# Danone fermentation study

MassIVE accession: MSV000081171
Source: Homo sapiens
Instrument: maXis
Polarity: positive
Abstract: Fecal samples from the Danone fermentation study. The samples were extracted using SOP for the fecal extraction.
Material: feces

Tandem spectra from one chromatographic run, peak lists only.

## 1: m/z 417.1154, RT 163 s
ProductMz | Relative
:--- | :---
417.117 | 100
415.197 | 10
389.147 | 10
383.094 | 7
367.107 | 9
357.178 | 7
356.186 | 8
351.158 | 8
350.141 | 8
303.101 | 11
299.107 | 9
285.192 | 14
220.034 | 7
213.074 | 7
201.043 | 8
193.049 | 7
191.087 | 8
167.070 | 7
162.990 | 7
151.076 | 8
143.106 | 7
136.074 | 8

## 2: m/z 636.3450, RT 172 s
ProductMz | Relative
:--- | :---
636.351 | 100
634.288 | 18
619.329 | 20
584.297 | 13
583.299 | 37
525.282 | 25
482.135 | 16
355.219 | 15
337.107 | 31
325.201 | 22
324.183 | 18
323.157 | 26
321.131 | 20
309.167 | 15
295.047 | 16
293.136 | 19
291.121 | 15
284.112 | 15
239.055 | 15
133.087 | 16
103.039 | 29
89.058 | 29

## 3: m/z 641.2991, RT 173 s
ProductMz | Relative
:--- | :---
641.301 | 100
639.183 | 8
612.372 | 8
583.281 | 27
574.190 | 8
538.201 | 9
525.283 | 9
484.167 | 11
478.989 | 8
469.187 | 9
412.287 | 10
399.065 | 10
370.941 | 10
337.108 | 19
325.196 | 12
325.121 | 8
324.147 | 9
310.123 | 8
260.023 | 11
221.042 | 9
181.055 | 14
149.056 | 8

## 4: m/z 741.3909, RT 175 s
ProductMz | Relative
:--- | :---
741.386 | 100
643.235 | 3
523.477 | 4
511.090 | 3
490.257 | 2
481.128 | 3
431.160 | 3
391.116 | 3
379.183 | 4
365.136 | 3
330.115 | 2
312.058 | 2
273.097 | 3
266.959 | 2
266.049 | 2
224.928 | 3
221.057 | 2
191.070 | 3
189.026 | 2
159.061 | 2
137.059 | 3
107.043 | 3

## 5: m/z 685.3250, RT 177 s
ProductMz | Relative
:--- | :---
685.325 | 100
682.376 | 7
635.187 | 3
628.316 | 7
627.321 | 23
569.309 | 13
485.132 | 3
479.167 | 3
470.655 | 4
401.151 | 4
381.191 | 4
369.227 | 8
367.208 | 5
341.196 | 3
337.111 | 4
331.961 | 5
275.038 | 4
232.078 | 3
230.087 | 3
182.797 | 3
181.049 | 6
176.150 | 3

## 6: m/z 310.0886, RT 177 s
ProductMz | Relative
:--- | :---
308.155 | 100
291.190 | 12
286.078 | 32
281.033 | 18
278.067 | 13
245.058 | 15
231.178 | 19
230.117 | 12
219.000 | 16
217.091 | 16
211.209 | 15
199.135 | 13
191.036 | 12
189.085 | 11
148.029 | 14
145.069 | 21
124.080 | 11
123.080 | 15
111.083 | 15
99.083 | 12
96.053 | 15
85.036 | 11

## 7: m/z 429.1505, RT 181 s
ProductMz | Relative
:--- | :---
429.148 | 100
427.209 | 9
405.171 | 7
390.061 | 6
344.164 | 8
293.090 | 6
284.117 | 7
279.205 | 6
261.040 | 10
251.132 | 6
250.080 | 9
234.084 | 14
233.085 | 8
232.070 | 53
221.087 | 6
219.046 | 6
216.006 | 6
207.058 | 6
181.050 | 11
173.108 | 7
139.084 | 9
137.055 | 12

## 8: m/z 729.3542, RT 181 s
ProductMz | Relative
:--- | :---
729.352 | 100
721.871 | 9
672.362 | 16
671.357 | 27
600.826 | 8
551.737 | 9
543.309 | 9
516.672 | 9
513.035 | 8
501.215 | 11
464.149 | 9
445.176 | 20
445.120 | 10
434.665 | 11
429.152 | 11
415.152 | 11
415.101 | 29
390.179 | 13
353.149 | 10
321.162 | 12
205.083 | 8
137.058 | 8

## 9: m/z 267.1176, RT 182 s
ProductMz | Relative
:--- | :---
267.118 | 100
265.138 | 37
259.101 | 22
256.033 | 39
251.127 | 23
249.150 | 53
249.117 | 25
233.118 | 22
219.100 | 21
218.090 | 29
215.015 | 25
209.120 | 52
209.095 | 25
191.110 | 34
175.110 | 28
167.069 | 25
139.120 | 30
130.027 | 26
125.063 | 47
113.062 | 26
109.103 | 25
99.043 | 24

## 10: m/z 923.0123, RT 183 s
ProductMz | Relative
:--- | :---
923.010 | 100
790.984 | 11
789.991 | 57
678.962 | 8
677.978 | 46
675.992 | 6
655.976 | 7
565.961 | 16
565.916 | 4
545.957 | 4
453.950 | 4
451.958 | 4
341.935 | 8
339.938 | 6
321.930 | 17
259.933 | 6
250.913 | 6
247.934 | 9
229.917 | 7
185.949 | 4
175.989 | 8
167.940 | 4

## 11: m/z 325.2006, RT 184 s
ProductMz | Relative
:--- | :---
325.199 | 100
323.182 | 14
323.145 | 8
291.069 | 4
289.177 | 9
278.145 | 4
278.090 | 4
276.097 | 4
261.151 | 5
243.096 | 5
239.071 | 4
230.980 | 4
227.106 | 7
215.078 | 4
205.092 | 4
191.044 | 4
189.022 | 4
182.049 | 5
175.113 | 4
163.078 | 4
142.077 | 5
115.927 | 5

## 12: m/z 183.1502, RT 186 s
ProductMz | Relative
:--- | :---
183.147 | 63
177.006 | 8
175.085 | 13
171.065 | 8
169.059 | 9
165.097 | 12
165.006 | 8
163.081 | 9
161.100 | 15
159.971 | 20
156.138 | 100
152.983 | 10
142.067 | 9
142.036 | 10
123.078 | 17
116.034 | 9
115.980 | 8
109.068 | 8
98.985 | 12
97.969 | 10
97.062 | 13
85.064 | 19

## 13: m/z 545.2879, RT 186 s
ProductMz | Relative
:--- | :---
545.291 | 84
543.188 | 11
542.781 | 26
542.282 | 14
534.296 | 10
507.995 | 11
507.500 | 10
498.491 | 10
375.214 | 10
365.140 | 14
348.121 | 8
338.108 | 9
337.104 | 100
332.004 | 8
307.142 | 8
280.146 | 10
250.145 | 10
235.089 | 8
233.080 | 20
181.048 | 21
137.028 | 8
89.061 | 14

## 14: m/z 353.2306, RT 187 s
ProductMz | Relative
:--- | :---
353.229 | 100
351.209 | 17
351.177 | 51
335.219 | 12
332.082 | 6
292.263 | 5
286.117 | 6
234.981 | 5
211.083 | 9
207.090 | 5
202.063 | 5
197.018 | 7
192.100 | 6
183.106 | 6
181.082 | 5
178.097 | 5
153.058 | 9
143.084 | 5
137.021 | 5
128.079 | 5
121.029 | 5
111.045 | 5

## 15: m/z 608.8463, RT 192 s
ProductMz | Relative
:--- | :---
601.341 | 35
600.836 | 60
600.324 | 71
589.340 | 60
566.478 | 37
549.318 | 32
516.654 | 35
437.239 | 42
437.200 | 34
365.134 | 54
365.107 | 44
362.980 | 36
337.102 | 100
305.157 | 37
295.135 | 35
294.166 | 34
267.158 | 49
267.124 | 41
181.047 | 82
177.113 | 52
133.086 | 52
89.062 | 82

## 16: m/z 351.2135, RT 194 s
ProductMz | Relative
:--- | :---
351.214 | 100
349.205 | 6
334.207 | 2
333.198 | 6
293.170 | 3
280.101 | 3
277.140 | 4
268.077 | 2
251.136 | 4
238.084 | 2
231.058 | 2
227.023 | 3
226.042 | 2
221.167 | 2
217.104 | 4
209.116 | 3
207.103 | 3
167.091 | 4
149.058 | 2
131.003 | 3
125.120 | 2
121.070 | 3

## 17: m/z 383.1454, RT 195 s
ProductMz | Relative
:--- | :---
383.149 | 100
381.221 | 30
381.186 | 12
365.264 | 6
359.130 | 5
351.083 | 7
345.236 | 6
339.010 | 8
325.076 | 5
318.898 | 5
307.126 | 6
300.044 | 7
267.066 | 7
261.103 | 6
233.073 | 7
215.149 | 6
215.032 | 6
205.124 | 6
165.034 | 5
163.118 | 8
147.038 | 7
133.099 | 7

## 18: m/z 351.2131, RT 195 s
ProductMz | Relative
:--- | :---
351.215 | 100
349.201 | 8
349.165 | 3
333.216 | 3
333.168 | 3
331.166 | 3
328.108 | 5
293.941 | 3
291.141 | 3
289.257 | 3
277.100 | 6
248.086 | 3
245.147 | 3
235.094 | 6
227.101 | 3
223.060 | 3
207.107 | 7
203.131 | 4
201.011 | 3
181.047 | 3
155.067 | 3
144.082 | 3

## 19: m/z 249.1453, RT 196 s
ProductMz | Relative
:--- | :---
249.147 | 100
243.104 | 5
239.130 | 6
205.097 | 6
197.007 | 18
195.082 | 4
195.034 | 4
191.106 | 5
189.052 | 13
181.067 | 9
173.036 | 5
167.080 | 7
163.110 | 5
159.065 | 6
149.095 | 6
131.000 | 6
128.982 | 7
123.081 | 5
110.979 | 5
109.026 | 7
103.035 | 4
85.029 | 5

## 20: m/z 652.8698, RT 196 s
ProductMz | Relative
:--- | :---
644.358 | 5
338.108 | 19
337.105 | 100
335.181 | 4

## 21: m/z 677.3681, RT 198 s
ProductMz | Relative
:--- | :---
677.370 | 100
675.386 | 13
674.866 | 25
674.359 | 11
667.371 | 7
666.875 | 11
666.378 | 22
481.264 | 6
367.212 | 4
366.138 | 23
365.199 | 9
365.137 | 100
363.180 | 5
351.213 | 11
338.109 | 12
337.104 | 56
335.186 | 6
133.084 | 7
89.059 | 15

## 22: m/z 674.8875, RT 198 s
ProductMz | Relative
:--- | :---
667.880 | 10
667.377 | 19
666.873 | 24
666.383 | 24
663.899 | 13
613.813 | 7
481.254 | 14
437.236 | 20
393.207 | 13
366.143 | 13
365.135 | 100
363.178 | 12
349.182 | 12
337.104 | 76
335.180 | 20
331.169 | 8
193.083 | 8
189.047 | 12
163.074 | 10
162.946 | 7
133.088 | 19
89.060 | 16

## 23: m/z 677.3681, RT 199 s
ProductMz | Relative
:--- | :---
677.364 | 71
675.392 | 8
675.368 | 8
674.866 | 14
674.361 | 14
667.378 | 5
666.880 | 8
666.379 | 16
437.230 | 5
366.141 | 12
365.190 | 6
365.136 | 100
365.098 | 11
352.216 | 5
351.211 | 5
338.104 | 8
337.103 | 59
335.176 | 5
177.105 | 4
133.084 | 18
89.060 | 11

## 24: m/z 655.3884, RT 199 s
ProductMz | Relative
:--- | :---
653.351 | 8
652.878 | 4
652.829 | 6
652.349 | 14
644.356 | 4
516.551 | 4
375.208 | 5
359.823 | 9
339.174 | 5
339.117 | 15
338.105 | 100
337.205 | 5
337.103 | 73
337.056 | 6
335.182 | 6
330.148 | 4
205.043 | 4
196.144 | 5
177.113 | 5
133.086 | 20
131.068 | 4

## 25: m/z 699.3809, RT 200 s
ProductMz | Relative
:--- | :---
699.380 | 100
697.386 | 16
696.882 | 28
696.371 | 22
689.883 | 4
689.389 | 6
688.885 | 7
688.393 | 9
666.406 | 4
569.308 | 6
481.252 | 6
437.244 | 4
419.229 | 4
375.197 | 4
351.207 | 3
337.107 | 5
283.174 | 3
261.131 | 6
237.114 | 4
177.109 | 5
133.084 | 9
89.059 | 7

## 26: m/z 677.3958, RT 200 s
ProductMz | Relative
:--- | :---
675.360 | 7
674.869 | 10
674.365 | 7
366.137 | 18
365.199 | 5
365.135 | 100
353.198 | 7
338.103 | 7
337.104 | 66
337.069 | 6
245.141 | 5
177.112 | 5
133.085 | 18
89.062 | 6

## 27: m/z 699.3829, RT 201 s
ProductMz | Relative
:--- | :---
699.382 | 100
697.875 | 16
697.404 | 23
697.351 | 10
696.896 | 23
696.360 | 9
689.388 | 16
688.874 | 15
688.396 | 17
403.117 | 8
393.214 | 9
371.196 | 7
337.108 | 15
331.174 | 10
329.149 | 8
327.194 | 9
199.095 | 11
181.049 | 7
177.114 | 15
134.089 | 7
133.089 | 17
89.057 | 19

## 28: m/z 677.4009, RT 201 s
ProductMz | Relative
:--- | :---
674.362 | 7
666.873 | 5
666.374 | 6
366.135 | 24
365.195 | 7
365.138 | 100
338.106 | 5
337.104 | 55
239.147 | 4
182.054 | 7
181.051 | 13
137.058 | 6
89.059 | 13

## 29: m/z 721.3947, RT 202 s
ProductMz | Relative
:--- | :---
721.392 | 100
719.409 | 16
718.903 | 32
718.386 | 19
710.905 | 15
710.409 | 13
651.183 | 5
635.339 | 5
547.332 | 7
509.198 | 5
409.223 | 6
406.866 | 4
393.210 | 5
349.188 | 7
321.119 | 4
309.219 | 4
251.081 | 6
181.048 | 4
177.115 | 4
133.086 | 8
133.067 | 5
89.060 | 10

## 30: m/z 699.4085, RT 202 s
ProductMz | Relative
:--- | :---
697.400 | 45
697.264 | 41
696.886 | 80
696.374 | 80
688.889 | 54
688.380 | 59
627.114 | 39
456.240 | 34
419.084 | 34
407.072 | 36
389.176 | 37
371.231 | 38
337.100 | 79
239.148 | 31
181.048 | 48
177.115 | 74
155.070 | 29
138.061 | 38
137.058 | 42
134.084 | 53
133.084 | 100
113.060 | 51
